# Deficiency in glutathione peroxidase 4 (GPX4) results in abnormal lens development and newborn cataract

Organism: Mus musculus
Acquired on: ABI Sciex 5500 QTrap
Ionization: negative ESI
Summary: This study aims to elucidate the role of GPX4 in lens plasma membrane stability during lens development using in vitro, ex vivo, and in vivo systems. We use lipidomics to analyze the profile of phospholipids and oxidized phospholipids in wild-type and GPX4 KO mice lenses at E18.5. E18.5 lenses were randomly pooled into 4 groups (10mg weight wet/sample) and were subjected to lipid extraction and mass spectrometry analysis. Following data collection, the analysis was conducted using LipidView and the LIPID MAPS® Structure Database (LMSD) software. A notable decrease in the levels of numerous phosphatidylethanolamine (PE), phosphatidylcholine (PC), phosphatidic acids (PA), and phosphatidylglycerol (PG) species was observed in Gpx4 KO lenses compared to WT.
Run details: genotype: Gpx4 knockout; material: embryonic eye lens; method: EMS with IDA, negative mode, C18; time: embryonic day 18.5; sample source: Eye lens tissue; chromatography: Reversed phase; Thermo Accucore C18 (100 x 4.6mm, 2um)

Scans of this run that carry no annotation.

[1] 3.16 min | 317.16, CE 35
strong (>30%): 192.50 215.98 224.88 232.41 238.47 256.50 270.54 272.47 296.36 298.65

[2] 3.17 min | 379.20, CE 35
strong (>30%): 230.32 298.50 314.32 318.46 338.40 358.31
medium (5-30%): 322.53 330.34 332.75 360.55

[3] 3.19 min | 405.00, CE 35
strong (>30%): 171.38 185.39 280.47 300.47 304.38 320.51 324.48 344.44 364.36 384.38

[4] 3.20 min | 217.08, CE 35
strong (>30%): 109.97 126.49 132.45 144.33 152.27 168.69 176.45 196.28 217.42
medium (5-30%): 188.29

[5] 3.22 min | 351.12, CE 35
strong (>30%): 246.48 310.39 330.42
medium (5-30%): 135.22 218.38 226.31 244.37 266.54 290.35 302.55

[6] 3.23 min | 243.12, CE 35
strong (>30%): 182.31 222.41 224.27
medium (5-30%): 146.54 152.50 154.15 158.22 180.36 194.09 202.10

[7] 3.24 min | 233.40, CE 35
strong (>30%): 186.48 214.50
medium (5-30%): 184.41 205.34 215.16 216.26

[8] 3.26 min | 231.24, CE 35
strong (>30%): 182.52 184.39 190.43 210.36
medium (5-30%): 126.39 162.24 163.12 164.34 186.40 202.33

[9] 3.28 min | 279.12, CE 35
strong (>30%): 232.20 258.47
medium (5-30%): 146.49 170.27 180.20 190.41 214.44 218.53 234.39 238.33

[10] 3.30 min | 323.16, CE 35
strong (>30%): 192.34 282.46 302.40
medium (5-30%): 178.24 198.33 218.27 220.46 242.50 254.34 262.40

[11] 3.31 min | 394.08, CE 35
strong (>30%): 116.25 136.32 156.39 171.43 176.26 220.08 325.54 333.38 353.38 373.36

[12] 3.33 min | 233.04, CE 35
strong (>30%): 214.23
medium (5-30%): 147.81 168.89 172.39 186.44 186.95 188.25 204.45 212.44
weak (<5%): 166.18
